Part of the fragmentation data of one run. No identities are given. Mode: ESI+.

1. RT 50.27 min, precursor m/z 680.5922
177.1125 9
221.1772 14
229.8297 7
243.1684 4
252.2974 4
265.2262 7
273.8482 14
296.3646 4
309.3136 5
317.8300 7
326.3292 5
353.2464 5
354.7373 9
376.9021 16
383.3105 10
397.3989 5
398.8643 15
405.7394 4
421.5086 4
449.7498 4
515.6119 4
538.3194 4
547.1448 71
548.1108 8
552.8483 5
597.1445 4
628.2626 18
629.1904 5
650.2939 17
651.3281 6
652.5259 4
663.5234 63
669.7867 17
670.9087 12
672.1553 100
673.1486 8

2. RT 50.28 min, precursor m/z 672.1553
199.2389 9
207.9268 9
219.1047 7
221.2391 29
243.2977 8
250.8517 6
251.9095 12
265.1757 7
273.8450 11
277.2538 5
302.8884 8
309.3668 7
353.1154 7
354.8704 6
376.6865 6
377.3148 6
383.2008 6
397.4299 5
420.9694 8
427.8513 6
442.1839 5
471.7870 6
486.1024 7
494.4041 5
502.8943 5
538.3768 10
546.8611 100
547.6827 9
558.0369 13
596.7120 5
605.5015 4
621.8344 5
628.1036 18
641.6518 7
648.4595 5
652.5000 10

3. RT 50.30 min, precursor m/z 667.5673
177.1858 11
221.2603 15
229.8255 11
251.7599 16
265.3208 7
273.8428 18
282.3387 4
283.3100 4
295.9337 13
309.2553 7
319.8619 6
341.7849 17
353.3120 5
357.3016 14
363.8275 18
385.8313 14
386.4413 5
397.3345 4
407.8946 13
430.3942 4
471.8799 5
493.8131 5
524.5455 5
525.4307 4
538.4822 7
547.0908 76
548.0339 12
606.0315 7
615.3295 20
637.2003 21
649.2988 5
650.3212 11
651.1524 4
652.4813 5
658.9935 100
659.6662 38

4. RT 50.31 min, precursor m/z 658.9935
133.1552 10
177.1620 14
199.2476 13
207.8863 6
221.2210 20
243.2976 5
265.2805 13
273.6988 36
283.2828 7
309.0986 12
313.2233 22
318.0120 10
319.7308 12
326.9830 7
341.9428 41
344.2401 10
353.1965 6
357.3635 25
363.8353 23
385.7269 22
419.8260 6
480.5275 14
503.1808 6
524.7809 7
525.6691 6
538.0242 12
546.8947 100
547.5339 46
577.3277 8
592.8242 8
606.2428 10
612.9525 7
615.5484 18
636.9543 36
639.7212 7
652.3584 8

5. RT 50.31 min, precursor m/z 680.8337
177.2261 12
221.1557 9
251.8348 14
265.2158 8
282.2965 4
295.1717 5
295.8777 7
309.2149 4
339.3636 11
353.2667 4
354.7424 8
376.7232 4
383.4347 9
397.4533 5
398.8548 8
420.4248 4
471.8835 4
494.2973 4
516.6786 3
538.1024 7
539.1784 3
546.9071 44
547.6301 29
618.9948 4
628.2943 13
629.2451 4
647.2652 4
650.0809 11
663.0319 18
663.6548 48
664.4969 11
670.0853 8
671.1555 16
672.2076 100
673.1740 10
680.8364 3

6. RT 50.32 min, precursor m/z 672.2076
177.1828 11
221.2045 14
229.8032 33
263.0068 6
277.2640 5
295.7469 19
309.3691 7
317.7779 6
328.3379 5
348.9621 5
352.3719 8
353.2504 14
354.8115 13
374.3481 6
377.0849 11
383.3180 6
412.0759 5
415.4751 7
421.1170 9
442.1671 5
464.9617 5
485.6777 5
503.0508 6
506.6734 5
509.1527 9
524.8961 8
538.4941 21
546.8748 100
547.6038 39
551.8536 6
557.5228 13
626.1550 6
628.1096 9
650.0112 6
652.5378 15
662.6141 5

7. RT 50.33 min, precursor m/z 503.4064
133.0497 100
134.1710 7
175.1828 7
177.0842 80
178.1896 7
219.2506 5
221.1151 41
222.2007 3
223.2216 5
239.2054 5
265.1798 38
266.1034 4
267.2753 5
283.2339 16
284.3538 2
309.2926 40
310.2629 4
311.1757 4
327.2995 12
353.2181 25
354.1728 4
371.3273 16
397.3819 26
398.3094 5
415.3613 61
416.3782 9
441.3780 6
459.3937 55
460.3875 13
484.5613 3
485.3975 21
486.3831 6

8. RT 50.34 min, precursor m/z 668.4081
177.1054 6
207.7596 4
221.1880 6
229.9017 5
243.2570 3
265.1990 4
273.9130 5
282.3485 2
309.2472 3
313.3639 6
317.9131 3
341.9770 11
357.2836 7
364.0205 10
385.8732 9
407.9930 6
429.6692 3
480.7368 3
493.8655 3
538.0689 5
539.0258 2
547.1960 37
548.0726 8
562.4372 3
606.2244 3
615.1528 10
616.0388 3
637.2387 10
649.4797 3
650.3768 5
651.6125 2
652.5952 3
657.9402 2
658.9614 100
659.7137 52
660.6389 3

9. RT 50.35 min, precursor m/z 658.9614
177.1685 15
221.1211 23
221.8178 4
251.7256 21
265.2825 15
273.8022 12
282.3389 7
283.2945 5
295.7310 15
309.3279 10
313.3363 12
319.8547 12
341.0476 7
341.9336 35
353.3358 7
357.2362 9
363.8555 24
385.8885 18
407.7445 10
419.3744 8
427.8739 4
463.4657 5
480.6686 4
489.2451 5
494.8651 5
524.8865 17
538.1514 8
546.9410 100
547.6258 26
568.9999 5
577.4062 8
608.5703 7
615.0046 21
621.3836 7
636.9622 22
637.7884 6

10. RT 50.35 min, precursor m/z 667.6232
177.1587 8
221.1818 9
243.1316 3
265.2330 6
273.8007 8
282.2473 3
309.3724 5
313.2994 8
317.7126 4
319.8924 6
326.3375 3
339.7841 5
341.7353 9
342.3991 6
353.3115 3
357.2336 10
358.2925 3
364.0363 14
385.6826 10
407.9576 7
427.8362 3
471.9278 3
524.7350 4
538.3050 4
547.1373 49
548.0491 7
593.2115 3
605.9119 3
615.2754 16
616.1470 4
637.2473 14
649.6634 4
650.4780 6
651.2072 6
659.0849 100
660.1797 6

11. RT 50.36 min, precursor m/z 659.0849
177.1809 16
221.1438 15
251.7667 34
265.1697 15
273.2864 5
274.0589 9
295.7092 11
309.1828 10
313.2978 10
317.8524 5
319.8146 14
341.9195 17
353.3110 10
357.2104 8
363.7245 19
364.3721 6
385.8593 22
388.3311 6
408.9178 5
429.9354 10
472.2752 7
480.4865 8
524.6607 6
538.3964 10
547.0222 100
568.7240 6
571.1622 5
605.8127 6
615.0984 28
616.1740 6
621.5669 5
635.4270 14
637.0980 12
638.3787 5
639.5330 11
652.4704 13

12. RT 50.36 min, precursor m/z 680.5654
177.1165 10
221.2570 14
229.8633 13
251.7455 14
265.3008 9
273.7918 13
309.2744 6
317.8550 6
339.3427 14
340.1940 7
353.3300 4
354.7302 9
376.7474 9
383.2109 7
398.9640 10
421.0624 8
471.5554 4
493.6026 5
524.8679 5
530.7975 4
538.2623 7
539.0854 4
547.0911 78
547.9518 10
557.7667 5
627.9893 12
628.7003 9
649.9186 14
650.7941 13
652.6019 5
663.5062 97
664.3631 7
669.6618 21
670.9485 21
672.1677 100
673.1669 9

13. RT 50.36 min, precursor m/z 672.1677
177.0938 8
228.8510 3
229.8222 10
243.2626 4
251.1104 8
251.8415 12
265.2592 5
284.0249 4
295.7406 33
300.2743 3
307.0802 6
328.2378 4
338.9644 3
339.7606 7
352.3478 6
354.6539 6
376.9104 8
398.2385 9
399.1044 14
448.9259 4
450.4407 3
471.1706 4
485.7362 5
503.1308 4
504.0990 4
528.9371 3
530.0129 8
538.5236 15
546.9792 100
557.9119 11
564.5699 3
595.6425 3
603.7438 8
608.6566 3
627.9410 19
650.1164 22

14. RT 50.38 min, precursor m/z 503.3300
117.0564 3
131.1346 6
133.1533 100
161.1573 3
175.1525 10
177.2143 79
178.2146 5
219.2085 5
221.0917 44
239.2430 6
265.2185 38
266.2366 4
283.2366 13
309.2271 39
310.2799 5
311.3849 3
327.3013 11
328.3480 2
353.2804 26
354.3689 2
371.3707 17
372.3043 2
397.2397 25
398.3315 4
415.3294 53
416.3610 9
441.3021 8
459.3367 43
460.3954 11
485.2903 19
486.3110 4

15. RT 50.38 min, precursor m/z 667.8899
177.2041 10
221.2375 10
229.8047 7
251.8708 13
265.2324 7
273.8765 16
282.2625 5
295.8873 10
309.3020 6
313.3272 11
317.6933 8
319.9890 9
341.8755 19
357.2867 10
363.9587 19
385.6824 11
405.8097 4
407.8008 8
427.8953 4
429.9758 7
493.8655 5
524.7101 4
538.4822 5
547.1719 59
548.1921 8
606.4313 5
615.0080 12
615.7902 9
637.2856 12
638.0134 5
649.3177 8
650.2740 11
652.5233 4
658.3359 10
658.9407 100
659.6861 50

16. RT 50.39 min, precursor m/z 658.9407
133.1110 14
177.1943 23
221.2498 46
240.2378 7
243.1729 14
250.8533 15
251.7784 25
265.2183 11
273.7399 33
295.7701 29
309.3283 16
319.6623 13
341.8060 50
342.4218 9
357.3875 40
363.9006 45
385.7883 14
407.8548 10
419.4371 17
427.7939 7
429.8951 10
472.0569 7
480.6697 10
503.0523 14
507.3815 11
524.7136 16
538.3699 19
546.8943 100
547.8838 17
583.9156 15
592.7416 11
605.8909 19
615.0474 62
621.0474 11
635.5748 11
637.0273 51

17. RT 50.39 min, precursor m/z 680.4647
221.2811 13
243.2310 5
251.9501 14
265.1694 8
273.8669 14
282.2968 5
295.8071 11
309.2237 7
317.6655 5
339.2911 11
340.2144 5
353.3199 6
354.1445 4
355.1242 10
361.7020 4
376.8969 10
377.8773 4
383.2614 9
399.0759 7
421.1542 6
450.0352 5
471.7746 5
515.6670 5
538.4731 7
546.8633 51
547.5860 36
606.3150 5
628.1740 17
649.9963 12
650.9232 8
661.4645 5
663.5436 100
669.7197 17
671.0620 30
672.0905 58
672.7460 23

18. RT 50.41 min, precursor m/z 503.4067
131.1080 5
133.0997 100
175.1519 11
177.1458 80
219.1808 5
221.1367 42
239.2867 6
265.1453 46
266.1463 4
283.2133 8
309.2191 39
310.2811 5
311.3810 3
327.2346 10
353.2121 25
354.2938 3
371.3381 14
372.3532 4
397.2391 25
398.3653 4
415.3262 62
416.3143 11
441.3343 8
442.3741 2
459.3610 53
460.3359 12
485.1934 22
486.1866 4

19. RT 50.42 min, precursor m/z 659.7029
177.2113 17
207.7867 11
221.1727 31
221.9442 6
230.2883 15
251.9792 27
265.1627 13
273.7001 7
282.3026 8
296.0190 13
313.3310 12
314.3733 7
317.7800 16
319.7838 9
342.1182 34
343.0906 6
357.2999 17
358.3547 9
361.9835 6
363.7056 10
364.3255 21
386.0904 21
386.9804 8
397.2701 6
463.4992 7
538.3267 8
539.0643 10
547.0214 51
547.6317 100
548.5930 6
593.8386 6
606.4351 10
615.4379 37
616.2648 10
636.5231 6
637.6583 40

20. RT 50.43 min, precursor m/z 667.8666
177.2032 8
207.7592 4
229.8042 8
251.8181 11
265.2924 7
273.8527 10
309.2987 7
313.2834 8
317.8126 6
320.0437 7
341.9411 15
357.2243 10
363.9863 17
383.8575 5
385.7290 9
397.3858 4
408.0280 8
429.6908 5
472.0510 4
538.2944 6
539.2100 3
539.9134 4
547.1530 53
548.1496 5
593.2388 4
606.0329 6
614.9214 6
615.7237 9
637.1407 13
638.1050 5
649.3124 4
650.3184 10
651.2847 4
652.5349 4
658.9194 100
659.7028 41

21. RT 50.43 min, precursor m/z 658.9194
177.2072 18
221.1957 24
223.1144 4
229.7459 12
251.0787 9
251.7205 18
265.2971 7
269.1318 6
273.7107 18
282.3259 5
295.6992 13
300.2565 5
313.2475 11
317.7557 11
319.7578 7
326.3480 8
341.8009 37
344.3006 4
353.3440 5
357.2570 11
363.9303 19
385.6650 10
427.8832 5
441.1806 3
524.5926 6
538.2372 14
539.9055 6
547.0259 100
549.2307 9
577.4225 5
593.1555 12
608.6772 4
614.9965 27
635.5210 5
637.1093 18
638.2438 5

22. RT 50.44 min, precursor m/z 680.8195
199.1479 3
221.2138 12
251.9163 9
265.2208 7
273.7566 13
282.3015 4
295.6844 10
309.2625 7
317.7771 4
353.2266 6
355.6560 5
377.0416 12
378.0781 3
383.3208 9
399.7427 6
421.0674 9
428.0533 5
516.2065 3
538.3658 5
546.8890 49
547.6648 27
618.9098 5
628.3965 15
629.3224 5
650.1745 10
651.1778 4
652.5080 4
661.2582 3
662.1647 5
663.4805 100
664.4047 14
670.1682 10
671.3304 26
672.0032 69
672.7278 41
673.5900 3

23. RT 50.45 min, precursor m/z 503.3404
131.1496 6
133.1344 100
161.2058 2
175.1915 8
219.1075 6
221.1983 41
223.2745 6
239.1767 6
265.1799 34
266.3311 5
283.2822 14
309.2070 41
310.2908 5
311.3118 4
327.2358 10
353.2697 29
354.3463 3
371.3130 12
372.3390 3
397.3808 23
398.3577 4
415.2641 53
416.3714 11
441.2973 6
459.3008 54
460.3141 9
484.6591 3
485.3029 18
486.3381 6

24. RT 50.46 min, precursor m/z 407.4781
360.4219 100
361.4208 24

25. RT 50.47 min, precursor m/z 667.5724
177.2288 12
221.1850 17
229.8056 12
265.2965 12
273.8039 20
282.3270 4
309.3455 7
313.2834 12
317.8898 9
320.0143 7
326.4068 4
342.0135 14
353.3249 4
357.2524 10
363.7463 15
364.3631 8
385.8803 13
407.8971 11
429.9937 5
451.7552 6
471.9398 5
503.1931 4
524.7950 6
538.2151 9
547.1094 69
548.0128 10
605.6656 6
606.6533 4
615.2239 20
637.3396 19
638.2154 4
649.2415 8
650.2374 10
651.2217 8
658.9288 100
659.6382 40

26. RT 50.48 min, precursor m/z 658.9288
161.0888 6
177.1415 18
207.8138 19
221.1388 28
250.9678 13
265.3039 14
287.2061 7
295.7759 23
309.2876 15
317.7845 7
319.8381 18
326.3414 10
341.8546 25
353.3021 10
363.8615 25
385.9392 27
405.7834 9
428.2348 12
429.9362 10
441.4833 8
472.0986 15
480.4542 17
516.8283 9
518.0535 8
525.3183 19
538.4083 8
539.0501 7
546.9143 100
547.5391 24
562.3232 14
577.4452 6
593.1505 7
614.9843 45
622.5760 6
627.7494 6
637.0341 27

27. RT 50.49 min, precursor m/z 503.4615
131.1215 4
133.0781 100
175.1396 8
177.1102 79
178.2297 6
219.1355 7
221.0184 37
222.1642 5
239.2223 8
265.1323 38
266.1393 4
267.2001 5
283.2059 10
309.2304 37
310.2240 6
311.3451 3
327.2245 11
353.1932 28
354.2975 4
371.3548 14
372.3313 4
397.2681 23
398.3456 6
415.4263 61
416.4128 11
441.3275 8
459.3858 53
460.5020 11
485.3788 26
486.3607 5

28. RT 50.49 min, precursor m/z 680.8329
177.1561 6
207.8067 3
221.1903 8
251.8483 13
265.2507 6
282.1655 3
295.8885 9
309.1813 5
339.3972 6
340.3170 3
353.1350 3
354.9943 7
376.8132 8
377.8086 3
383.2006 6
384.1533 4
397.1623 3
399.0976 7
421.0841 6
442.9198 4
538.1063 3
539.2668 3
546.8326 33
547.6132 24
618.7366 3
628.3773 8
629.0226 3
649.9329 6
650.8650 5
651.5806 3
663.5193 100
664.5141 11
670.1580 10
671.1448 19
672.2516 61
673.1213 8

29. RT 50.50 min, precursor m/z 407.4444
360.4068 100
361.4217 23
362.4392 3

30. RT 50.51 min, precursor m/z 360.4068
343.3323 100
345.5580 21

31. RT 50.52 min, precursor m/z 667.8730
177.1360 5
199.2337 3
221.1128 6
243.3029 3
251.8322 8
265.1031 5
273.8437 8
295.7007 5
309.2256 4
319.7332 3
339.8804 3
341.9567 10
353.2162 3
357.3606 7
363.7673 8
386.0658 8
407.6913 3
429.8795 4
471.7655 2
494.1475 2
524.8526 4
538.2485 3
539.2680 2
546.9206 22
547.6138 20
606.2491 2
615.2558 12
616.2598 3
636.9158 5
637.7053 8
649.7460 8
650.7506 7
652.5026 2
658.0915 5
659.2250 100
660.3514 5

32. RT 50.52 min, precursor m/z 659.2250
161.1565 6
177.1751 21
221.1951 30
243.1916 16
251.7742 27
265.2547 15
273.7811 13
282.3298 6
295.8416 10
309.3081 7
313.2815 9
318.2949 9
319.8495 16
326.0392 5
341.8701 27
353.2430 7
364.3067 15
385.7712 17
405.9370 5
419.4955 6
429.7979 10
451.9778 6
515.9595 7
525.0417 18
533.6125 8
538.3975 13
547.0455 100
568.7002 8
573.4249 5
577.1503 8
584.2266 5
593.1780 8
606.0704 10
614.9957 35
636.9453 21
637.6409 9

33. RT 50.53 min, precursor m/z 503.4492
117.1202 2
131.0305 6
133.1058 100
134.0758 6
175.1907 9
177.1260 70
178.1928 7
179.2173 2
219.2270 6
221.0893 47
222.2248 4
223.2397 6
239.2913 8
265.2738 34
266.2129 5
267.2193 4
283.2516 13
309.3043 42
310.2430 7
311.2703 2
327.2056 10
353.3025 29
354.3207 3
371.2882 18
372.2128 3
397.2634 31
398.3470 4
415.3752 61
416.4471 9
441.3803 6
459.3799 61
460.4332 10
485.3939 27
486.3636 5

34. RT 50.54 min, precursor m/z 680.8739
177.1822 6
229.7674 5
265.3156 4
283.3486 3
295.9325 8
309.2332 4
354.7834 5
355.6588 4
377.0697 6
383.1406 4
383.9496 3
398.6590 5
399.4888 3
421.0560 4
449.6748 3
515.6589 3
538.1266 4
547.0770 43
548.0700 6
552.8147 4
619.1716 3
627.8541 4
628.6816 7
649.9859 3
650.6395 9
651.6249 3
652.6150 3
661.3095 3
662.4864 4
663.5454 100
664.5748 16
669.9561 7
671.0687 17
671.9879 51
672.5986 19
673.2394 9

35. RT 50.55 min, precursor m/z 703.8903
221.1873 10
229.8167 6
265.3051 9
273.7708 7
282.3526 4
295.7852 9
309.3610 8
317.8561 7
341.3727 8
353.3824 5
355.9556 10
377.6906 8
378.4486 7
399.8308 11
400.9022 3
422.0764 4
427.9554 4
465.9433 5
472.0219 5
516.1041 4
553.8387 6
560.3083 8
568.9654 35
569.6159 23
598.0096 3
629.1524 4
651.3401 14
652.3784 4
673.2329 13
684.7526 7
685.6514 6
686.8633 10
694.4750 9
695.2579 100
696.1455 6
696.7591 3

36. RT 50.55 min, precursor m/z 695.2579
199.2163 5
221.1290 17
229.8322 14
250.9319 13
251.7957 27
265.2327 13
273.0630 5
295.8207 17
318.3172 4
326.3846 5
333.8889 10
341.3133 17
353.3109 4
370.3303 4
377.9333 27
385.3639 5
400.1267 5
421.7983 13
441.3153 4
443.9344 7
499.3681 4
503.0585 4
524.9565 6
552.8561 5
569.0791 100
570.1341 5
575.5245 5
591.4977 4
629.0883 6
648.6492 7
649.5499 6
651.0893 24
653.4523 5
657.3375 5
673.2267 33
679.6108 9

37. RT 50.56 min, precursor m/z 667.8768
177.1034 5
221.1627 7
229.7537 5
251.8161 10
265.1387 4
273.8642 9
282.3460 3
295.7667 6
309.1730 5
313.3751 5
317.7084 3
319.7317 4
339.8042 3
342.0057 12
353.2320 3
357.3218 7
363.7247 7
364.4399 4
383.8109 2
385.9337 8
407.9341 6
430.1252 3
524.7773 4
538.2268 4
539.9559 3
546.8878 19
547.6174 24
615.2212 13
637.2090 9
638.2739 3
649.1969 4
650.3207 6
652.3290 3
657.8942 7
659.1804 100
660.0239 8

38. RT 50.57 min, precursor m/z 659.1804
155.1679 7
177.1786 20
221.2298 41
243.2507 24
251.7154 25
265.1295 15
295.8600 18
309.2758 31
311.3719 8
313.2570 21
319.7512 15
341.9780 67
344.3396 6
353.3742 19
357.3383 20
362.9402 11
385.8372 26
386.9294 12
429.8309 15
451.7751 14
480.7758 7
481.8250 7
502.7513 10
517.4969 7
524.9540 32
538.3940 32
546.9236 100
547.5434 37
562.3527 10
577.1307 7
593.1370 25
605.8352 9
612.6894 10
615.2363 31
636.9573 37
639.8030 8

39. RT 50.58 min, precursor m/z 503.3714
131.1090 5
161.1399 2
175.1990 14
177.1052 100
219.1623 9
221.1675 51
222.2579 4
223.2623 9
239.2372 8
265.2241 51
266.2003 6
267.2678 7
283.1607 13
309.2580 54
310.3219 6
311.2977 4
327.2527 15
328.3352 2
353.2381 34
354.3040 5
371.3089 19
397.2746 40
398.3228 5
415.2869 73
416.4160 15
441.4223 8
459.3551 66
460.3903 14
485.2247 28
486.2937 9

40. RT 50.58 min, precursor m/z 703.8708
221.1435 10
229.7770 6
251.7704 9
265.1733 7
282.2189 4
309.3096 5
326.3396 4
333.6602 4
341.2265 7
353.1875 6
355.9648 12
361.8869 3
377.9937 15
383.8437 3
385.2687 9
386.3988 4
397.4803 4
399.7339 7
400.4746 5
422.0056 6
515.9144 3
559.9070 3
560.7209 4
569.1120 44
570.1053 8
598.6750 4
608.1667 3
629.3348 5
641.8339 4
651.2103 17
673.3086 12
685.5168 4
686.6555 11
695.2098 100
696.2017 8
701.6581 3

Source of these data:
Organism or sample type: Halalkaliarchaeum desulfuricum
MS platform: LTQ XL
Sample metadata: setting: hypersaline lake isolate; material: archaeal biomass lipid extract
Data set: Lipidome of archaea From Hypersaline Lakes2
